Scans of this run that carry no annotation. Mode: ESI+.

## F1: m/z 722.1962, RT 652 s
117.090	74
389.250	74
409.265	82
447.291	77
467.309	89
496.331	91
496.830	87
505.329	100
525.351	96
621.417	72

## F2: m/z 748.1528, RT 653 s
226.949	20
725.499	92
725.834	100
726.170	75
726.502	66
744.164	33
744.496	61
744.823	77
745.169	69
745.502	27

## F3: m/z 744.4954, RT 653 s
87.044	13
229.142	9
337.110	9
725.500	59
725.832	72
726.157	28
726.502	14
742.505	38
742.840	34
744.497	100

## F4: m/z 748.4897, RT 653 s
725.497	100
725.831	70
726.163	92
726.501	46
726.829	13
744.497	49
744.828	72
745.156	50
745.505	28
748.497	20

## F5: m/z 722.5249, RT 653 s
115.076	60
117.091	100
186.123	97
267.176	59
389.249	56
438.288	59
438.793	55
563.375	71
621.413	71
679.455	78

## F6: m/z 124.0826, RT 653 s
83.059	84
96.079	100

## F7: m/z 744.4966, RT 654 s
81.030	8
117.090	8
337.106	9
725.495	34
725.831	56
726.161	25
726.499	10
742.508	17
742.841	27
744.493	100

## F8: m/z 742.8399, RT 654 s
87.045	73
226.954	100
257.143	38
533.315	40
725.497	45
725.840	99
739.010	64
740.137	51
740.838	41
742.837	60

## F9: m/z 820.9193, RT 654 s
87.043	26
175.130	31
186.126	28
438.289	27
467.315	41
795.548	35
796.536	26
817.537	28
818.575	38
820.922	100

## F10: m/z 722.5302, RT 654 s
117.091	100
247.832	66
305.872	88
389.253	71
438.285	65
447.292	82
496.328	63
621.416	72
679.462	71
685.435	86

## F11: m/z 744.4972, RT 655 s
81.031	7
87.043	27
200.122	6
725.500	26
725.833	32
726.175	23
726.501	12
742.512	19
742.842	13
744.500	100

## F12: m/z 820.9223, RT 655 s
115.073	25
186.122	24
389.254	33
583.389	29
615.583	30
719.488	22
795.535	29
796.537	22
818.945	26
820.918	100

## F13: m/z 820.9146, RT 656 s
101.096	18
438.292	25
447.292	18
525.846	22
583.397	36
737.501	28
795.559	22
818.572	25
819.247	17
820.919	100

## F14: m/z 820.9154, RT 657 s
117.091	22
447.294	21
496.323	18
621.419	19
795.552	22
816.566	24
817.552	31
818.245	17
819.271	19
820.915	100

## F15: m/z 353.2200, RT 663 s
124.087	16
148.088	11
164.928	6
185.049	5
230.037	5
230.141	100
231.116	8
231.144	16
235.936	8
290.898	14

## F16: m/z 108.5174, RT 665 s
77.998	16
86.004	28
87.005	75
88.004	13
90.947	19
96.008	100
98.011	19
99.014	18
99.950	17
105.004	18

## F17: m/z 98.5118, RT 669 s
77.002	3
79.000	3
87.005	80
88.001	8
90.934	3
90.949	5
95.011	11
96.009	100
96.067	3
97.009	22

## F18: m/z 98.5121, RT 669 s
78.000	2
80.973	3
86.006	5
87.004	100
88.004	8
90.947	10
93.961	2
95.015	2
96.010	59
96.994	2

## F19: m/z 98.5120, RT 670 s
77.998	4
86.006	4
87.004	89
88.004	5
90.948	6
96.009	100
97.010	9

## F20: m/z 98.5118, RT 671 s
79.000	3
80.975	11
82.996	4
87.004	100
88.001	7
90.947	14
95.012	6
95.888	2
96.010	70
97.010	15

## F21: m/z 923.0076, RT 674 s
229.920	10
247.935	15
250.915	9
319.934	9
453.945	12
545.955	8
565.962	18
677.973	28
789.990	53
923.013	100

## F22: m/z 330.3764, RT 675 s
86.964	5
105.033	5
149.059	100
150.066	9
208.883	7
250.876	9
268.891	19
282.883	21
286.897	10
315.125	10

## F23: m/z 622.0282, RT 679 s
185.027	9
223.936	9
320.215	12
419.811	12
449.445	11
539.991	9
553.182	12
573.215	12
578.739	15
622.029	100

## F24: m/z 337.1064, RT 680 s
98.985	6
232.873	1
250.877	2
295.002	1
295.863	3
312.833	6
330.847	16
332.854	2
332.896	2
337.106	100

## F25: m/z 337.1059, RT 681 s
98.983	6
116.995	3
232.871	1
250.879	1
260.880	1
312.839	5
314.869	1
330.846	11
332.842	2
337.104	100

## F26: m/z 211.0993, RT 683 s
105.032	33
122.020	8
149.061	100
151.063	9
180.908	11
188.919	17
188.940	9
204.971	10
206.933	14
211.098	8

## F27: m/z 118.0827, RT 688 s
113.965	6
118.087	100

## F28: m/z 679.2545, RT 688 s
337.074	7
337.107	31
365.137	100
366.126	21
367.146	8
528.782	8
538.336	8
551.737	7
570.688	8
644.154	7

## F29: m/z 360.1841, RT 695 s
105.034	23
163.075	100
164.082	15
285.893	4
296.862	6
299.864	5
314.875	10
317.044	5
319.190	4
324.903	4

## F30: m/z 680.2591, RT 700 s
157.950	4
337.104	48
338.099	4
365.137	100
366.140	23
487.140	3
505.830	4
521.810	3
528.875	3
540.905	4

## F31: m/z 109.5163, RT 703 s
86.005	10
87.004	100
90.948	7
96.010	53
98.013	9

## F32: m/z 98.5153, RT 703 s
77.999	11
80.972	7
82.997	10
87.004	100
87.090	9
93.118	6
94.951	13
96.009	82

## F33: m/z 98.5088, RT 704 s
78.000	31
80.971	30
87.004	100
96.011	40

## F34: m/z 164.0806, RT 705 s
105.033	100
106.038	12
121.029	6
129.968	7
139.973	5
141.023	5
154.961	7
160.989	10
164.080	23

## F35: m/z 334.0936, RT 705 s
105.033	7
149.060	100
150.064	17
151.067	3
154.945	3
268.888	4
303.003	2

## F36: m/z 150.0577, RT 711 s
95.049	6
99.001	7
105.033	100
106.035	12
122.020	7
132.004	9
140.944	4
144.979	7

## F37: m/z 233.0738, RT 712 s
77.043	65
95.086	46
106.037	56
117.004	43
179.004	100
186.965	43
193.930	70
209.953	72
215.021	44
218.019	48

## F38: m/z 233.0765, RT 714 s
105.032	9
106.040	6
115.951	7
179.002	12
187.918	15
188.926	10
197.011	8
209.064	16
215.022	11
233.079	100

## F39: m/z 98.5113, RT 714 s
78.003	31
87.005	60
96.009	100

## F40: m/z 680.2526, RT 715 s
149.058	8
323.172	6
337.036	6
337.101	29
338.113	8
365.076	13
365.137	100
366.137	22
404.998	6
622.770	6

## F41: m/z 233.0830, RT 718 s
105.034	100
172.950	32
179.009	27
191.933	39
193.001	30
199.009	27
210.950	30
211.942	27
215.022	97
218.070	32

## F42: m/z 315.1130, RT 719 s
105.033	12
149.059	100
150.063	11

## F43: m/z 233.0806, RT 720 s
98.985	7
105.035	23
197.013	25
207.947	9
210.894	8
211.939	15
213.949	7
215.027	8
218.072	8
233.078	100

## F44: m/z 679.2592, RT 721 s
150.063	4
337.106	30
365.134	100
366.137	16
373.318	3
521.327	4
522.502	4
543.325	4
660.558	4
675.686	4

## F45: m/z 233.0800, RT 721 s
105.003	4
105.032	6
139.985	4
164.985	6
170.915	5
176.941	4
209.075	4
211.942	11
215.021	12
233.077	100

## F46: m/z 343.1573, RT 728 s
105.035	25
150.986	3
163.075	100
164.078	10
165.079	5
212.986	2
214.963	2
279.228	2
320.862	2
327.383	3

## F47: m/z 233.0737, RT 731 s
105.031	100
162.976	39
179.000	32
191.941	28
192.974	28
197.008	47
208.900	37
209.067	58
209.958	29
215.016	37

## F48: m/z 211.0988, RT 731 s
105.032	40
125.967	4
149.058	100
150.038	8
150.061	13
170.914	10
188.922	9
190.966	5
196.072	4
203.976	5

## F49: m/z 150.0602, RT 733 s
77.038	4
99.003	5
105.033	100
105.065	4
106.037	22
114.000	5
122.018	5
126.972	4
140.950	3
150.062	41

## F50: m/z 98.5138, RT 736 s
77.996	35
87.004	100
96.011	49

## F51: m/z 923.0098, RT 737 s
247.933	8
250.914	9
321.927	9
453.952	8
543.964	9
565.960	14
677.979	33
789.993	52
790.984	8
923.009	100

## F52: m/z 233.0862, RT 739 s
105.033	95
179.000	100
190.980	39
197.011	30
215.023	55
218.071	85
219.922	32
224.057	31
227.967	39
230.908	34

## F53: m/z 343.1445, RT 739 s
91.052	3
105.033	37
149.060	9
163.074	100
164.078	16
168.926	4
212.986	6
229.985	3
283.021	5
302.888	4

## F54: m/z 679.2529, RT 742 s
337.099	39
338.107	13
357.048	5
365.137	100
366.082	8
366.125	9
366.150	14
502.864	5
522.994	5
616.729	5

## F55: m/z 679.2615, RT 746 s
165.065	4
286.245	3
337.105	44
338.109	7
365.136	100
366.136	32
367.141	3
402.780	3
486.893	4
604.693	3

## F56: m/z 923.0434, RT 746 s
247.932	20
319.938	12
321.931	24
341.936	10
342.921	13
565.964	23
677.982	58
678.987	10
789.994	100
790.983	12

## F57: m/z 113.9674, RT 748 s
90.947	100
100.943	7
108.957	31

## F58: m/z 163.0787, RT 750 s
80.945	8
95.047	7
105.034	79
106.036	7
139.983	15
163.076	100

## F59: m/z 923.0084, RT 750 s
175.989	8
245.940	8
247.931	12
321.930	12
453.952	9
545.948	8
565.962	12
677.975	26
789.994	52
923.017	100

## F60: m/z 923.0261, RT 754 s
250.910	7
321.930	10
341.937	7
433.941	5
453.949	11
565.964	19
677.975	30
789.990	52
791.000	7
923.015	100

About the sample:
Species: Homo sapiens
Acquired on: maXis
Material: feces
Title: Danone fermentation study
Repository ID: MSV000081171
